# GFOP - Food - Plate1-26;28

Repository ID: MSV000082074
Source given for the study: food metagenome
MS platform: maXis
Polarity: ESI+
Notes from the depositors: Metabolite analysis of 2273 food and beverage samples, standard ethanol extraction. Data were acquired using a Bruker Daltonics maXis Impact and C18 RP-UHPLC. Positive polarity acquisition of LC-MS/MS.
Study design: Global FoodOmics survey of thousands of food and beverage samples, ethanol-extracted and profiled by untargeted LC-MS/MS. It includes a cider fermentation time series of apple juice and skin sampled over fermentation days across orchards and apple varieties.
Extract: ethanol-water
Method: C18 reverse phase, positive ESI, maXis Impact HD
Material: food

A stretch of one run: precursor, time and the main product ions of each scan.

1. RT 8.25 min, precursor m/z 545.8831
89.061 (51), 122.067 (12), 124.076 (12), 133.088 (100), 134.090 (12), 144.079 (35), 177.115 (54), 188.105 (21), 221.143 (15), 240.114 (13), 333.196 (12)

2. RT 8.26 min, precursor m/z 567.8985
89.062 (23), 133.088 (100), 144.080 (30), 166.092 (44), 177.116 (77), 188.108 (31), 221.144 (53), 310.317 (23)

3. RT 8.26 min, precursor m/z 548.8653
89.062 (7), 133.089 (15), 144.079 (7), 166.094 (7), 177.115 (9), 188.109 (5), 481.276 (3), 545.355 (3), 545.851 (5), 546.354 (4), 548.864 (100)

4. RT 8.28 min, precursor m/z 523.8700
89.062 (100), 102.068 (30), 124.084 (26), 133.088 (96), 144.080 (34), 166.093 (47), 177.113 (93), 221.140 (38)

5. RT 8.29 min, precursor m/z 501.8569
89.061 (83), 102.070 (61), 133.089 (100), 144.076 (41), 166.094 (51), 177.114 (86), 188.105 (42), 403.221 (31)

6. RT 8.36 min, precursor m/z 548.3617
333.197 (6), 545.405 (7), 545.855 (13), 548.359 (100)

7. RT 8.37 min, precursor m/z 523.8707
89.063 (77), 133.089 (100), 144.081 (85), 177.116 (67), 221.142 (63), 377.225 (54)

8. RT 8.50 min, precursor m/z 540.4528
89.060 (59), 133.086 (100), 177.111 (34), 327.204 (38), 328.209 (20)

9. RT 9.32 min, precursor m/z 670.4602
157.104 (6), 667.409 (9), 670.464 (100)

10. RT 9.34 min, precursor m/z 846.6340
97.102 (4), 184.073 (9), 339.294 (4), 352.285 (5), 661.621 (100), 662.623 (48), 663.634 (12)

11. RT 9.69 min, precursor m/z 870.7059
184.075 (100), 185.079 (7), 208.000 (10), 687.627 (5), 868.616 (2), 870.705 (14)

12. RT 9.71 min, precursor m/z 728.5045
728.504 (100), 728.716 (4)

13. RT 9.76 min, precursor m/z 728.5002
447.302 (5), 633.583 (8), 728.505 (100)

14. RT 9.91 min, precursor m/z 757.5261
117.090 (3), 157.124 (3), 175.133 (2), 184.077 (29), 389.255 (4), 505.345 (2), 621.421 (2), 755.472 (4), 757.523 (100)

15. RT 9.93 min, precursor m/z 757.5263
115.074 (2), 117.093 (3), 175.134 (2), 184.075 (20), 313.200 (2), 331.207 (2), 447.305 (2), 563.379 (3), 575.514 (2), 679.466 (2), 755.467 (2), 757.525 (100)

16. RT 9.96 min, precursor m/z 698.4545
577.519 (5), 599.512 (6), 603.544 (20), 604.544 (8), 605.562 (5), 675.947 (6), 698.459 (100)

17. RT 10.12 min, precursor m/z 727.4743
284.818 (3), 475.302 (3), 591.371 (4), 704.967 (9), 724.441 (3), 727.477 (100)

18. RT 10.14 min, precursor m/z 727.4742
417.252 (4), 604.547 (3), 704.472 (5), 704.966 (5), 727.475 (100)

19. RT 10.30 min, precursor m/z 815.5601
117.093 (4), 184.040 (2), 184.074 (29), 233.183 (3), 447.297 (5), 563.379 (3), 675.628 (9), 676.642 (3), 679.463 (3), 815.566 (100)

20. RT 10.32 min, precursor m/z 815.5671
117.091 (2), 184.074 (17), 186.125 (2), 313.205 (2), 331.210 (2), 389.251 (2), 447.296 (4), 563.385 (2), 621.427 (2), 675.632 (7), 676.626 (3), 679.474 (3), 737.502 (2), 815.564 (100)

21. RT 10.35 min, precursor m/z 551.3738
282.283 (65), 296.261 (100)

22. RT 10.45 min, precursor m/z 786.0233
184.073 (44), 190.906 (4), 319.214 (4), 417.253 (4), 475.296 (4), 533.331 (5), 707.459 (3), 763.024 (3), 786.020 (100)

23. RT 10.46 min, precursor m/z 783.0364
184.076 (100), 284.815 (24), 475.299 (21), 533.331 (25), 763.015 (27)

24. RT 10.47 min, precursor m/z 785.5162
184.075 (43), 190.905 (4), 261.169 (3), 417.249 (8), 475.290 (4), 533.330 (4), 591.373 (3), 762.519 (3), 763.023 (4), 785.517 (100)

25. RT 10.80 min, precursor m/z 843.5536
87.043 (3), 203.129 (3), 417.253 (4), 475.266 (3), 533.341 (6), 534.334 (3), 591.374 (5), 765.498 (4), 823.534 (3), 843.560 (100)

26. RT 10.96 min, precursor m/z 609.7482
327.338 (3), 389.257 (3), 447.305 (3), 467.308 (5), 505.338 (5), 525.360 (4), 609.750 (100)

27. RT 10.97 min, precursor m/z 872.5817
184.073 (8), 200.123 (3), 261.173 (3), 319.210 (3), 341.197 (4), 417.247 (4), 475.283 (4), 533.332 (3), 591.376 (4), 592.373 (3), 649.419 (5), 765.487 (4), 870.703 (2), 872.582 (100)

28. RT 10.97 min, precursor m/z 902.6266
157.104 (5), 244.172 (2), 389.250 (2), 447.293 (5), 505.343 (3), 621.413 (3), 737.504 (3), 853.586 (3), 902.627 (100)

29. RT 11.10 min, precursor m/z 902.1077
200.120 (3), 229.141 (5), 475.285 (3), 533.327 (4), 591.380 (5), 649.417 (4), 708.472 (3), 765.500 (3), 823.542 (3), 881.576 (4), 899.126 (3), 899.620 (3), 900.120 (3), 902.103 (100)

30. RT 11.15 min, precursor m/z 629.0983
389.255 (7), 621.423 (4), 629.097 (100)
